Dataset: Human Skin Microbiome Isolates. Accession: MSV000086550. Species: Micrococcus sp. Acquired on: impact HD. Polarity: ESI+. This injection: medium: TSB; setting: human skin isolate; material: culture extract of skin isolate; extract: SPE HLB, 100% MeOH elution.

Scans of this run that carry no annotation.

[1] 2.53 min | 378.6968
Ion m/z | 263.124 | 110.042 | 129.076 | 251.135 | 166.038 | 155.058 | 127.060 | 84.048 | 70.030 | 234.107 | 223.137 | 120.053 | 209.073 | 339.193 | 235.103 | 226.101 | 264.127 | 224.158
Relative intensity | 999 | 828 | 781 | 429 | 411 | 410 | 316 | 288 | 270 | 244 | 207 | 193 | 189 | 175 | 171 | 171 | 164 | 146

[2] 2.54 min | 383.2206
Ion m/z | 155.058 | 127.060 | 70.030 | 183.128 | 116.042 | 128.063 | 156.060 | 86.064 | 240.154 | 173.070 | 129.075 | 268.151 | 110.042 | 215.121 | 120.053 | 84.048
Relative intensity | 999 | 995 | 158 | 101 | 101 | 77 | 75 | 60 | 57 | 45 | 37 | 35 | 33 | 31 | 31 | 22

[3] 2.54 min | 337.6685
Ion m/z | 244.113 | 143.093 | 147.052 | 233.112 | 130.023 | 70.030 | 136.050 | 227.086 | 72.046 | 261.108 | 245.117 | 171.091 | 234.115 | 84.011 | 129.075 | 115.058 | 144.095 | 228.089
Relative intensity | 999 | 775 | 615 | 477 | 340 | 302 | 265 | 241 | 191 | 143 | 103 | 98 | 64 | 56 | 51 | 49 | 48 | 29

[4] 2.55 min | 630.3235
Ion m/z | 244.113 | 630.324 | 217.101 | 147.052 | 245.116 | 411.253 | 312.180 | 197.109 | 627.369 | 129.076 | 171.055 | 318.154 | 183.128 | 391.189 | 240.118 | 369.184 | 211.126 | 169.111
Relative intensity | 999 | 242 | 229 | 192 | 165 | 147 | 142 | 129 | 111 | 110 | 99 | 98 | 95 | 91 | 89 | 89 | 88 | 86

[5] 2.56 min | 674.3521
Ion m/z | 244.113 | 504.242 | 233.112 | 245.116 | 147.052 | 261.109 | 155.058 | 70.030 | 407.186 | 127.060 | 227.086 | 505.245 | 268.151 | 187.087 | 171.054 | 189.066 | 143.093 | 171.091
Relative intensity | 999 | 146 | 145 | 139 | 137 | 78 | 58 | 52 | 50 | 50 | 47 | 45 | 44 | 39 | 38 | 35 | 31 | 27

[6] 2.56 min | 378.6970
Ion m/z | 263.124 | 110.042 | 129.076 | 155.058 | 166.039 | 251.135 | 127.060 | 84.048 | 70.030 | 234.107 | 120.053 | 209.074 | 226.101 | 223.138 | 235.105 | 264.127 | 224.158 | 339.193
Relative intensity | 999 | 949 | 824 | 424 | 419 | 419 | 345 | 304 | 281 | 268 | 242 | 217 | 200 | 192 | 181 | 164 | 155 | 149

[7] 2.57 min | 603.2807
Ion m/z | 183.128 | 357.204 | 147.052 | 211.126 | 171.054 | 260.146 | 219.062 | 247.059 | 344.118 | 358.207 | 70.030 | 184.131 | 130.023 | 155.058 | 212.128 | 129.076 | 127.060 | 86.028
Relative intensity | 999 | 712 | 577 | 451 | 326 | 280 | 277 | 246 | 185 | 160 | 145 | 141 | 140 | 84 | 72 | 70 | 68 | 50

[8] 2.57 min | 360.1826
Ion m/z | 217.116 | 120.053 | 70.030 | 116.042 | 263.124 | 218.119 | 245.113 | 121.056 | 148.051 | 86.064 | 156.057 | 117.045 | 129.076 | 264.126 | 110.042 | 127.060 | 103.024 | 84.048
Relative intensity | 999 | 765 | 531 | 490 | 269 | 104 | 86 | 63 | 37 | 32 | 30 | 28 | 27 | 26 | 23 | 23 | 22 | 22

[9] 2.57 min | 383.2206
Ion m/z | 127.060 | 155.058 | 215.121 | 70.030 | 86.064 | 116.042 | 169.111 | 110.042 | 120.053 | 156.061 | 129.075 | 272.145 | 183.128 | 128.063 | 240.154 | 84.047 | 171.055 | 268.151
Relative intensity | 999 | 984 | 378 | 231 | 96 | 80 | 75 | 71 | 69 | 64 | 61 | 60 | 56 | 55 | 51 | 42 | 34 | 34

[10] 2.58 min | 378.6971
Ion m/z | 263.124 | 110.042 | 129.075 | 166.038 | 251.135 | 84.048 | 234.108 | 70.030 | 223.138 | 120.053 | 226.101 | 264.128 | 235.104 | 209.074 | 244.113 | 339.193 | 364.166 | 176.097
Relative intensity | 999 | 854 | 814 | 440 | 427 | 314 | 257 | 255 | 190 | 190 | 169 | 166 | 160 | 158 | 132 | 117 | 112 | 109

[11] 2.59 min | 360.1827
Ion m/z | 217.115 | 120.053 | 116.042 | 70.030 | 263.124 | 218.119 | 245.113 | 121.056 | 129.076 | 148.051 | 71.033 | 110.042 | 155.058 | 264.127 | 127.059 | 117.046 | 115.058 | 86.065
Relative intensity | 999 | 804 | 545 | 509 | 278 | 103 | 89 | 71 | 34 | 31 | 30 | 29 | 28 | 28 | 27 | 26 | 26 | 26

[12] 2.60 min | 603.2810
Ion m/z | 261.108 | 183.128 | 326.160 | 489.231 | 227.085 | 171.054 | 233.112 | 169.111 | 197.109 | 357.204 | 136.050 | 147.052 | 211.126 | 155.058 | 360.182 | 70.030 | 129.075 | 127.059
Relative intensity | 999 | 980 | 971 | 895 | 861 | 856 | 722 | 704 | 694 | 587 | 552 | 529 | 501 | 490 | 444 | 429 | 397 | 330

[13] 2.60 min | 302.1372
Ion m/z | 159.068 | 132.054 | 170.038 | 130.039 | 142.040 | 144.056 | 116.042 | 114.026 | 160.071 | 70.030 | 125.044 | 117.029 | 160.053 | 171.048 | 133.058 | 285.112 | 120.053 | 115.026
Relative intensity | 999 | 477 | 214 | 164 | 110 | 102 | 83 | 78 | 75 | 46 | 43 | 40 | 39 | 33 | 33 | 29 | 29 | 28

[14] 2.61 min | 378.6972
Ion m/z | 263.125 | 110.042 | 129.076 | 243.071 | 251.135 | 166.038 | 84.048 | 70.030 | 234.107 | 120.053 | 377.137 | 223.138 | 264.128 | 244.113 | 226.102 | 235.104 | 339.193 | 209.074
Relative intensity | 999 | 824 | 803 | 426 | 416 | 395 | 326 | 298 | 259 | 230 | 176 | 172 | 157 | 155 | 150 | 147 | 132 | 121

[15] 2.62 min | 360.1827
Ion m/z | 217.115 | 120.053 | 116.042 | 70.030 | 263.124 | 218.119 | 245.112 | 121.056 | 100.045 | 129.076 | 229.138 | 127.060 | 86.064 | 199.125 | 148.051 | 183.128 | 264.128 | 117.046
Relative intensity | 999 | 749 | 556 | 506 | 214 | 141 | 81 | 58 | 56 | 48 | 44 | 42 | 39 | 38 | 34 | 30 | 28 | 26

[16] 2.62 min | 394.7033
Ion m/z | 286.138 | 371.232 | 241.114 | 132.076 | 86.064 | 102.025 | 269.110 | 197.109 | 243.118 | 84.011 | 258.141 | 112.058 | 227.085 | 157.085 | 372.234 | 199.088 | 130.023 | 287.141
Relative intensity | 999 | 995 | 872 | 752 | 653 | 546 | 495 | 484 | 465 | 414 | 341 | 243 | 224 | 224 | 212 | 166 | 141 | 135

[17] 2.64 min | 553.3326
Ion m/z | 244.113 | 211.126 | 147.052 | 183.128 | 245.116 | 70.030 | 553.332 | 227.085 | 169.111 | 130.023 | 155.058 | 212.128 | 197.109 | 127.060 | 86.064 | 171.054 | 310.201 | 343.187
Relative intensity | 999 | 290 | 259 | 208 | 144 | 95 | 78 | 75 | 55 | 52 | 47 | 44 | 44 | 38 | 38 | 37 | 35 | 31

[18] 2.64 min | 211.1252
Ion m/z | 154.050 | 138.102 | 211.125 | 70.030 | 183.128 | 98.029 | 86.064 | 155.130 | 153.042 | 114.063 | 155.056 | 137.045 | 127.060 | 194.097 | 126.052 | 111.997 | 139.106 | 166.100
Relative intensity | 999 | 514 | 319 | 304 | 279 | 257 | 226 | 144 | 143 | 120 | 78 | 46 | 46 | 42 | 39 | 31 | 30 | 26

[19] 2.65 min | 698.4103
Ion m/z | 312.180 | 217.101 | 528.300 | 211.126 | 318.155 | 183.128 | 482.293 | 268.152 | 294.169 | 313.183 | 383.221 | 529.303 | 171.091 | 199.088 | 483.296 | 510.290 | 215.121 | 70.030
Relative intensity | 999 | 639 | 518 | 496 | 426 | 393 | 256 | 228 | 204 | 179 | 169 | 162 | 99 | 98 | 81 | 80 | 78 | 72

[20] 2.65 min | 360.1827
Ion m/z | 217.116 | 120.053 | 116.042 | 70.030 | 263.124 | 218.119 | 245.112 | 121.056 | 148.051 | 129.075 | 110.042 | 229.138 | 86.064 | 84.047 | 117.045 | 71.034 | 100.045 | 264.128
Relative intensity | 999 | 756 | 494 | 479 | 196 | 112 | 82 | 74 | 44 | 44 | 37 | 36 | 32 | 31 | 28 | 26 | 25 | 23

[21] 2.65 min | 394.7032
Ion m/z | 241.114 | 86.064 | 286.138 | 132.075 | 371.231 | 197.109 | 120.053 | 102.025 | 84.011 | 70.029 | 243.118 | 269.110 | 258.141 | 129.076 | 169.111 | 229.138 | 227.086 | 183.128
Relative intensity | 999 | 948 | 917 | 869 | 814 | 594 | 591 | 588 | 562 | 550 | 529 | 524 | 460 | 445 | 381 | 380 | 356 | 290

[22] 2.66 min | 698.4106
Ion m/z | 312.181 | 217.100 | 211.126 | 528.300 | 183.128 | 318.155 | 268.152 | 482.293 | 294.169 | 313.184 | 529.304 | 383.221 | 171.091 | 199.088 | 70.029 | 215.121 | 212.129 | 155.058
Relative intensity | 999 | 697 | 559 | 461 | 453 | 436 | 241 | 222 | 217 | 182 | 156 | 155 | 115 | 106 | 100 | 95 | 83 | 81

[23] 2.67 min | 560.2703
Ion m/z | 245.098 | 169.075 | 141.077 | 120.053 | 246.101 | 70.030 | 392.174 | 560.269 | 217.115 | 316.154 | 298.143 | 170.078 | 155.058 | 171.054 | 129.076 | 183.128 | 142.080 | 489.231
Relative intensity | 999 | 380 | 264 | 149 | 141 | 94 | 89 | 82 | 78 | 75 | 43 | 39 | 33 | 32 | 26 | 25 | 25 | 23

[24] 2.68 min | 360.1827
Ion m/z | 217.115 | 120.053 | 116.042 | 70.030 | 263.124 | 218.118 | 121.056 | 245.113 | 110.042 | 129.076 | 86.063 | 213.105 | 229.137 | 148.052 | 103.025 | 71.032 | 84.048 | 264.128
Relative intensity | 999 | 837 | 536 | 469 | 203 | 92 | 76 | 72 | 50 | 46 | 36 | 34 | 30 | 27 | 25 | 23 | 22 | 21

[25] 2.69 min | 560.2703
Ion m/z | 245.098 | 169.075 | 141.077 | 120.053 | 246.101 | 70.030 | 392.174 | 560.270 | 217.115 | 316.154 | 298.143 | 171.054 | 183.128 | 170.079 | 129.076 | 155.058 | 127.060 | 86.064
Relative intensity | 999 | 401 | 278 | 167 | 134 | 99 | 93 | 84 | 79 | 70 | 48 | 46 | 46 | 43 | 37 | 35 | 28 | 25

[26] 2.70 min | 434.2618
Ion m/z | 244.113 | 129.076 | 147.052 | 302.138 | 247.095 | 70.030 | 216.117 | 428.279 | 227.086 | 315.192 | 169.111 | 130.023 | 120.053 | 245.116 | 84.048 | 297.180 | 369.241 | 353.210
Relative intensity | 999 | 561 | 468 | 242 | 217 | 201 | 175 | 152 | 150 | 146 | 142 | 139 | 136 | 134 | 125 | 118 | 116 | 99

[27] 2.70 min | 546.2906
Ion m/z | 233.112 | 261.109 | 171.054 | 70.030 | 234.115 | 143.093 | 155.058 | 127.060 | 279.121 | 136.050 | 376.178 | 116.043 | 129.076 | 86.064 | 86.027 | 120.053 | 262.112 | 143.057
Relative intensity | 999 | 443 | 231 | 217 | 190 | 187 | 177 | 166 | 160 | 160 | 153 | 135 | 109 | 108 | 103 | 98 | 97 | 94

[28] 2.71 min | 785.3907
Ion m/z | 785.391 | 417.210 | 229.085 | 155.058 | 710.357 | 171.054 | 597.270 | 201.087 | 414.193 | 127.060 | 189.067 | 369.169 | 226.102 | 342.175 | 240.119 | 244.114 | 129.076 | 521.271
Relative intensity | 999 | 603 | 582 | 372 | 370 | 338 | 314 | 274 | 271 | 270 | 244 | 224 | 211 | 208 | 198 | 198 | 194 | 182

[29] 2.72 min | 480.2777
Ion m/z | 155.058 | 183.128 | 337.214 | 252.119 | 127.060 | 240.155 | 365.210 | 70.030 | 338.217 | 156.061 | 211.126 | 184.132 | 268.152 | 86.064 | 116.042 | 129.076 | 253.122 | 366.213
Relative intensity | 999 | 604 | 419 | 237 | 205 | 197 | 143 | 125 | 106 | 101 | 95 | 88 | 69 | 54 | 47 | 43 | 40 | 40

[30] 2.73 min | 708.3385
Ion m/z | 550.762 | 212.084 | 551.264 | 706.427 | 86.064 | 679.292 | 171.054 | 155.058 | 189.066 | 428.209 | 551.765 | 708.345 | 127.059 | 291.153 | 183.128 | 203.047 | 184.087 | 70.030
Relative intensity | 999 | 950 | 666 | 352 | 349 | 344 | 327 | 325 | 298 | 270 | 247 | 231 | 225 | 224 | 210 | 208 | 199 | 193

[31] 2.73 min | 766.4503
Ion m/z | 766.449 | 764.434 | 129.076 | 399.253 | 169.112 | 564.313 | 197.109 | 268.152 | 635.351 | 568.308 | 155.058 | 511.285 | 465.242 | 536.317 | 286.163 | 171.054 | 479.257 | 127.060
Relative intensity | 999 | 490 | 463 | 356 | 244 | 242 | 240 | 176 | 160 | 154 | 130 | 115 | 112 | 105 | 98 | 96 | 96 | 85

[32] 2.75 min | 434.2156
Ion m/z | 263.124 | 129.076 | 110.042 | 70.030 | 264.127 | 120.053 | 176.097 | 84.048 | 251.135 | 226.101 | 434.215 | 166.039 | 337.141 | 289.145 | 355.152 | 217.115 | 207.131 | 169.075
Relative intensity | 999 | 568 | 524 | 217 | 197 | 161 | 140 | 132 | 127 | 124 | 124 | 102 | 93 | 85 | 84 | 84 | 76 | 74

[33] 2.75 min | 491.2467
Ion m/z | 263.124 | 264.128 | 70.030 | 201.104 | 166.064 | 229.101 | 181.076 | 120.053 | 102.025 | 72.046 | 183.128 | 209.073 | 211.126 | 279.120 | 217.115 | 233.112 | 202.107 | 136.050
Relative intensity | 999 | 201 | 186 | 183 | 87 | 63 | 62 | 57 | 53 | 51 | 49 | 48 | 41 | 37 | 32 | 27 | 26 | 25

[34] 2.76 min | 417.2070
Ion m/z | 127.060 | 155.058 | 302.158 | 211.126 | 171.055 | 86.027 | 143.056 | 120.053 | 70.030 | 116.042 | 189.103 | 128.063 | 156.060 | 86.064 | 217.116 | 303.160 | 110.042 | 199.125
Relative intensity | 999 | 872 | 616 | 586 | 384 | 297 | 279 | 236 | 175 | 150 | 125 | 81 | 79 | 79 | 75 | 70 | 60 | 59

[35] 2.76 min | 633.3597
Ion m/z | 183.128 | 357.204 | 147.052 | 211.126 | 260.146 | 189.067 | 171.054 | 249.144 | 358.206 | 136.050 | 334.129 | 120.053 | 86.064 | 70.030 | 184.131 | 277.105 | 129.076 | 130.023
Relative intensity | 999 | 852 | 584 | 542 | 283 | 270 | 266 | 215 | 207 | 201 | 176 | 164 | 161 | 161 | 140 | 139 | 136 | 129

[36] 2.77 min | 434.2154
Ion m/z | 263.124 | 129.076 | 110.042 | 70.030 | 264.128 | 251.135 | 120.053 | 434.216 | 84.048 | 166.039 | 355.152 | 176.097 | 226.101 | 207.131 | 244.113 | 223.138 | 351.241 | 337.140
Relative intensity | 999 | 531 | 523 | 224 | 195 | 156 | 139 | 135 | 132 | 130 | 126 | 119 | 112 | 99 | 91 | 89 | 89 | 84

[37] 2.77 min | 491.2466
Ion m/z | 263.124 | 233.112 | 183.128 | 211.126 | 136.050 | 70.030 | 261.109 | 264.128 | 201.104 | 279.120 | 116.042 | 166.064 | 120.053 | 376.179 | 86.064 | 181.076 | 374.199 | 102.025
Relative intensity | 999 | 468 | 353 | 343 | 320 | 288 | 238 | 209 | 178 | 167 | 164 | 91 | 86 | 75 | 71 | 70 | 66 | 66

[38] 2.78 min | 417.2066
Ion m/z | 127.060 | 155.058 | 211.126 | 120.053 | 70.030 | 116.042 | 156.061 | 302.157 | 128.063 | 86.064 | 217.117 | 86.028 | 206.062 | 183.128 | 129.076 | 171.055 | 110.042 | 263.126
Relative intensity | 999 | 937 | 830 | 251 | 197 | 190 | 114 | 103 | 87 | 84 | 75 | 70 | 66 | 66 | 66 | 63 | 58 | 53

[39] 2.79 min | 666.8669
Ion m/z | 555.313 | 327.192 | 242.098 | 171.055 | 666.867 | 211.125 | 183.128 | 189.067 | 556.314 | 155.058 | 355.189 | 385.201 | 458.256 | 215.121 | 308.186 | 284.148 | 489.769 | 70.030
Relative intensity | 999 | 553 | 528 | 490 | 481 | 387 | 345 | 341 | 282 | 270 | 262 | 254 | 244 | 243 | 216 | 216 | 195 | 189

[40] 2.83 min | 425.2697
Ion m/z | 169.111 | 211.125 | 183.128 | 197.109 | 70.030 | 116.042 | 215.121 | 86.064 | 155.058 | 310.201 | 212.129 | 120.053 | 184.131 | 170.115 | 312.180 | 217.115 | 126.027 | 98.029
Relative intensity | 999 | 956 | 848 | 508 | 370 | 291 | 215 | 152 | 151 | 140 | 125 | 118 | 110 | 108 | 101 | 84 | 77 | 66

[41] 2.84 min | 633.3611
Ion m/z | 211.126 | 183.128 | 292.117 | 633.361 | 293.102 | 339.192 | 310.128 | 520.274 | 452.282 | 242.134 | 86.064 | 521.276 | 247.092 | 324.217 | 340.194 | 212.129 | 182.060 | 70.030
Relative intensity | 999 | 897 | 708 | 698 | 645 | 577 | 521 | 442 | 221 | 215 | 185 | 170 | 167 | 159 | 145 | 145 | 130 | 126

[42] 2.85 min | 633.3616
Ion m/z | 211.126 | 183.128 | 292.117 | 633.360 | 293.102 | 310.128 | 339.193 | 520.274 | 86.064 | 242.134 | 452.281 | 247.092 | 521.276 | 70.030 | 212.128 | 324.218 | 182.060 | 340.193
Relative intensity | 999 | 956 | 754 | 635 | 626 | 534 | 523 | 428 | 240 | 214 | 196 | 175 | 160 | 149 | 148 | 143 | 137 | 130

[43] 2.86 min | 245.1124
Ion m/z | 154.050 | 120.053 | 172.090 | 70.030 | 153.043 | 103.024 | 98.029 | 132.054 | 245.112 | 159.068 | 217.116 | 155.053 | 111.998 | 130.039 | 146.036 | 131.023 | 170.038 | 188.049
Relative intensity | 999 | 547 | 196 | 151 | 106 | 74 | 69 | 65 | 65 | 60 | 59 | 49 | 48 | 43 | 42 | 40 | 40 | 38

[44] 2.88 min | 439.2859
Ion m/z | 229.138 | 326.197 | 183.128 | 70.030 | 230.141 | 327.200 | 211.126 | 86.064 | 126.028 | 98.029 | 195.093 | 169.111 | 129.076 | 184.131 | 263.124 | 167.096
Relative intensity | 999 | 628 | 208 | 193 | 141 | 130 | 125 | 94 | 89 | 80 | 45 | 33 | 27 | 26 | 22 | 21

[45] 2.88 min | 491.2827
Ion m/z | 229.138 | 136.050 | 70.030 | 129.076 | 116.042 | 120.053 | 244.113 | 230.141 | 235.127 | 227.085 | 147.052 | 226.137 | 169.112 | 245.113 | 183.128 | 217.115 | 137.053 | 84.048
Relative intensity | 999 | 544 | 278 | 226 | 219 | 199 | 194 | 164 | 162 | 153 | 113 | 111 | 101 | 80 | 75 | 65 | 64 | 61

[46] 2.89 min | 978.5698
Ion m/z | 978.568 | 244.114 | 735.442 | 440.245 | 539.317 | 736.445 | 426.229 | 454.225 | 314.160 | 357.169 | 976.548 | 707.450 | 511.322 | 441.248 | 622.355 | 245.116 | 523.284 | 540.320
Relative intensity | 999 | 421 | 315 | 243 | 159 | 125 | 103 | 74 | 62 | 61 | 60 | 59 | 54 | 54 | 52 | 49 | 48 | 48

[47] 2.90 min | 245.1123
Ion m/z | 154.050 | 120.053 | 98.029 | 172.090 | 70.030 | 153.042 | 245.112 | 103.024 | 217.115 | 155.053 | 121.056 | 126.052 | 137.045 | 131.023 | 111.998 | 125.044 | 148.051 | 159.068
Relative intensity | 999 | 837 | 200 | 170 | 140 | 130 | 94 | 90 | 68 | 54 | 47 | 34 | 30 | 29 | 27 | 24 | 24 | 22

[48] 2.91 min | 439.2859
Ion m/z | 229.138 | 326.197 | 183.128 | 70.030 | 230.141 | 211.126 | 327.200 | 86.064 | 126.028 | 98.029 | 195.093 | 169.111 | 129.075 | 184.132 | 263.125 | 197.109 | 167.095
Relative intensity | 999 | 643 | 207 | 194 | 151 | 143 | 129 | 97 | 90 | 85 | 52 | 46 | 40 | 25 | 25 | 24 | 21

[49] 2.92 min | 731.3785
Ion m/z | 731.378 | 341.172 | 227.085 | 116.042 | 389.178 | 129.075 | 673.847 | 674.346 | 226.138 | 245.110 | 326.161 | 488.246 | 240.118 | 633.312 | 169.111 | 441.230 | 244.114 | 197.108
Relative intensity | 999 | 692 | 603 | 389 | 331 | 301 | 276 | 275 | 225 | 219 | 218 | 190 | 188 | 181 | 167 | 165 | 163 | 152

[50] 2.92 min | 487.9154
Ion m/z | 245.113 | 116.042 | 169.111 | 227.085 | 120.053 | 129.076 | 246.116 | 226.138 | 70.030 | 217.115 | 84.048 | 136.050 | 197.108 | 428.255 | 389.178 | 240.118 | 263.125 | 326.160
Relative intensity | 999 | 350 | 221 | 173 | 164 | 163 | 162 | 141 | 130 | 120 | 100 | 90 | 90 | 87 | 72 | 68 | 61 | 55

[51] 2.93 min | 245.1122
Ion m/z | 154.050 | 120.053 | 98.029 | 172.090 | 70.030 | 153.042 | 103.024 | 245.113 | 217.115 | 121.056 | 155.053 | 137.045 | 111.998 | 131.023 | 126.051 | 125.044 | 91.022 | 159.069
Relative intensity | 999 | 863 | 225 | 184 | 164 | 131 | 89 | 86 | 68 | 52 | 50 | 39 | 35 | 32 | 30 | 24 | 24 | 23

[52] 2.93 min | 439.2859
Ion m/z | 229.138 | 326.196 | 183.128 | 211.125 | 70.030 | 230.141 | 86.064 | 327.200 | 126.028 | 129.076 | 98.029 | 226.138 | 184.131 | 195.093 | 169.111 | 231.150 | 136.049 | 212.128
Relative intensity | 999 | 630 | 513 | 248 | 237 | 158 | 136 | 136 | 101 | 88 | 73 | 65 | 53 | 44 | 38 | 37 | 35 | 32

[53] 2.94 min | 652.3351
Ion m/z | 279.121 | 211.126 | 183.128 | 136.050 | 280.124 | 652.335 | 374.199 | 233.112 | 442.192 | 261.109 | 70.030 | 212.129 | 356.189 | 539.249 | 443.195 | 375.202 | 184.131 | 86.064
Relative intensity | 999 | 347 | 234 | 202 | 182 | 176 | 129 | 128 | 117 | 103 | 90 | 53 | 40 | 39 | 38 | 35 | 34 | 31

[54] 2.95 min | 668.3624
Ion m/z | 229.138 | 212.085 | 440.244 | 171.054 | 230.141 | 70.030 | 155.058 | 199.125 | 184.087 | 244.113 | 441.247 | 86.064 | 86.027 | 189.067 | 167.059 | 201.104 | 127.060 | 183.129
Relative intensity | 999 | 517 | 347 | 162 | 143 | 136 | 127 | 125 | 116 | 110 | 110 | 109 | 99 | 97 | 96 | 92 | 83 | 79

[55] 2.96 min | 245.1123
Ion m/z | 154.050 | 120.053 | 98.029 | 172.090 | 70.030 | 153.042 | 103.024 | 245.113 | 217.116 | 155.054 | 137.045 | 148.050 | 126.051 | 111.998 | 121.056 | 125.044 | 105.040 | 86.064
Relative intensity | 999 | 822 | 254 | 176 | 171 | 149 | 99 | 62 | 62 | 49 | 45 | 39 | 39 | 38 | 38 | 33 | 32 | 31

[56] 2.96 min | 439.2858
Ion m/z | 229.138 | 183.128 | 326.197 | 211.126 | 70.030 | 86.064 | 230.141 | 129.076 | 327.199 | 226.137 | 116.042 | 126.028 | 184.131 | 98.029 | 212.128 | 217.116 | 272.122 | 120.053
Relative intensity | 999 | 810 | 619 | 509 | 284 | 171 | 156 | 129 | 125 | 114 | 107 | 103 | 98 | 85 | 69 | 59 | 57 | 55

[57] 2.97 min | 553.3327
Ion m/z | 326.197 | 229.138 | 200.120 | 327.200 | 230.141 | 70.030 | 228.117 | 155.094 | 183.092 | 195.093 | 126.028 | 86.064 | 201.123 | 141.077 | 328.201 | 325.176 | 120.053 | 183.129
Relative intensity | 999 | 906 | 283 | 212 | 138 | 73 | 71 | 51 | 48 | 44 | 40 | 40 | 39 | 35 | 29 | 27 | 25 | 23

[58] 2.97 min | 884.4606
Ion m/z | 884.460 | 710.356 | 516.282 | 229.084 | 597.270 | 711.359 | 342.175 | 521.270 | 682.362 | 369.168 | 517.286 | 171.054 | 598.271 | 201.087 | 240.118 | 288.180 | 466.227 | 155.058
Relative intensity | 999 | 351 | 308 | 199 | 193 | 143 | 128 | 112 | 99 | 97 | 81 | 79 | 70 | 69 | 67 | 65 | 64 | 61

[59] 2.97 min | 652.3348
Ion m/z | 279.121 | 211.126 | 183.128 | 136.049 | 70.030 | 171.054 | 155.058 | 280.123 | 233.111 | 187.087 | 86.064 | 120.053 | 261.109 | 244.113 | 652.333 | 129.075 | 374.199 | 86.027
Relative intensity | 999 | 446 | 332 | 304 | 241 | 214 | 196 | 193 | 178 | 168 | 153 | 153 | 149 | 147 | 142 | 135 | 133 | 121

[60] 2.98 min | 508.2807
Ion m/z | 244.150 | 136.050 | 337.214 | 217.116 | 365.210 | 155.058 | 183.128 | 233.112 | 261.109 | 252.119 | 245.113 | 70.030 | 120.053 | 229.138 | 147.088 | 338.217 | 226.138 | 245.153
Relative intensity | 999 | 903 | 846 | 753 | 512 | 419 | 396 | 360 | 340 | 298 | 293 | 290 | 278 | 198 | 198 | 190 | 179 | 145
